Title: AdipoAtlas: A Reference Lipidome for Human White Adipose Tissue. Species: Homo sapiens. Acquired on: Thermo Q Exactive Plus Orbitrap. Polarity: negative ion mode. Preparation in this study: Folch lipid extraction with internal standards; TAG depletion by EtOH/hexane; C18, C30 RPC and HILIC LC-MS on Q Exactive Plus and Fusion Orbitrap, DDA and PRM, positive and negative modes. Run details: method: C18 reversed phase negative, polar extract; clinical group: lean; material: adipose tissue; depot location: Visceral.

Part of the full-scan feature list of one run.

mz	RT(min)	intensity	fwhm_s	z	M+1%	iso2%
103.078	21.45	4.4e4	14	-	-	-
1121.804	21.45	3.9e4	12	-	-	-
1120.800	21.48	4.7e4	15	-	-	-
861.697	21.48	6.6e5	19	-	-	-
995.666	21.48	3.6e5	20	1	58	20
1063.653	21.48	1.9e5	23	1	56	-
668.620	21.48	1.4e5	9	-	-	-
847.692	21.48	3.9e4	5	-	-	-
1132.644	21.49	7.1e4	20	1	32	-
1199.628	21.49	6.4e4	19	1	66	-
917.650	21.50	6.5e4	20	-	-	-
985.637	21.50	5.1e4	19	1	56	37
205.014	21.50	4.5e4	46	-	-	-
712.646	21.51	4.8e4	11	1	54	-
316.948	21.54	1.2e6	7	-	-	-
160.976	21.56	1.8e5	17	-	-	-
704.656	21.58	9.1e4	11	-	-	-
971.759	21.59	8.4e4	12	-	-	-
680.620	21.61	9.3e5	10	1	45	11
670.591	21.61	1.9e5	9	1	48	33
705.659	21.61	4.7e4	11	-	-	-
970.756	21.62	1.1e5	16	-	-	-
697.610	21.62	7.6e4	9	1	42	-
1061.775	21.62	5.3e4	19	1	73	-
134.865	21.63	1.2e6	5	-	-	-
134.865	21.67	1.2e6	3	-	-	-
176.952	21.68	4.0e4	35	-	-	-
652.625	21.73	1.2e5	12	-	-	-
172.958	21.74	8.8e4	9	-	-	-
696.634	21.74	6.0e4	10	-	-	-
668.612	21.75	3.5e5	10	1	48	-
653.629	21.75	5.9e4	11	-	-	-
722.647	21.75	4.1e4	11	1	52	-
256.955	21.76	7.6e4	334	-	-	-
695.630	21.79	1.4e5	10	-	-	-
670.608	21.79	1.1e5	9	1	60	-
692.656	21.79	1.0e5	9	1	44	14
1134.816	21.79	4.3e4	13	-	-	-
134.865	21.82	1.3e6	4	-	-	-
133.012	21.87	5.9e4	79	-	-	-
138.860	21.89	1.6e5	200	-	-	-
862.711	21.89	6.1e4	19	1	33	-
720.651	21.89	4.7e4	21	-	-	-
158.978	21.92	1.2e6	173	-	-	-
873.707	21.92	1.1e5	30	-	-	-
1076.794	21.93	6.3e4	13	-	-	-
205.014	21.93	4.1e4	47	-	-	-
1075.790	21.95	8.1e4	15	-	-	-
666.641	21.97	8.0e4	10	1	53	-
160.976	21.98	1.9e5	148	-	-	-
684.607	22.02	4.6e5	10	1	45	29
711.626	22.02	1.7e5	11	-	-	-
984.772	22.02	1.2e5	20	-	-	-
440.889	22.02	8.2e4	79	-	-	-
874.710	22.02	6.4e4	27	-	-	-
808.613	22.02	4.5e4	11	1	55	-
762.623	22.02	4.2e4	10	1	48	-
115.921	22.03	4.4e5	29	-	-	-
712.629	22.05	8.5e4	11	1	28	-
985.775	22.14	8.5e4	20	-	-	-
508.876	22.14	7.6e4	82	-	-	-
265.875	22.14	7.2e4	175	-	-	-
692.656	22.18	6.6e4	9	1	47	-
506.861	22.18	4.6e4	90	-	-	-
115.921	22.18	4.3e5	7	-	-	-
232.764	22.18	3.9e4	28	-	-	-
379.922	22.20	6.9e4	98	-	-	-
576.864	22.21	6.9e4	93	-	-	-
644.851	22.21	5.2e4	71	-	-	-
438.874	22.21	4.3e4	81	-	-	-
263.877	22.24	1.3e5	184	-	-	-
370.887	22.24	5.5e4	113	-	-	-
583.884	22.24	4.8e4	107	-	-	-
158.978	22.27	1.2e6	13	-	-	-
530.867	22.28	6.2e4	91	-	-	-
396.891	22.29	4.0e4	50	-	-	-
662.842	22.30	4.5e4	94	-	-	-
696.651	22.31	8.1e4	10	1	52	-
115.921	22.32	4.8e5	11	-	-	-
998.788	22.36	2.5e5	11	1	51	19
680.656	22.36	6.8e4	17	1	55	-
662.643	22.36	4.8e4	9	-	-	-
988.757	22.36	4.3e4	13	1	81	-
244.888	22.36	4.1e4	111	-	-	-
560.886	22.36	4.0e4	90	-	-	-
1089.806	22.36	4.0e4	12	-	-	-
725.641	22.42	3.0e5	9	1	55	13
776.639	22.42	7.1e4	9	1	52	-
734.647	22.42	6.6e4	9	1	55	-
216.937	22.42	5.4e4	47	-	-	-
462.880	22.42	4.5e4	51	-	-	-
698.622	22.43	8.1e5	9	1	46	32
718.856	22.43	1.4e5	101	-	-	-
822.629	22.43	8.7e4	10	1	69	-
666.842	22.43	4.0e4	91	-	-	-
706.672	22.50	3.9e4	8	1	51	-
887.722	22.50	4.3e4	18	-	-	-
424.912	22.51	4.9e4	90	-	-	-
158.978	22.53	1.2e6	11	-	-	-
216.937	22.55	5.4e4	8	-	-	-
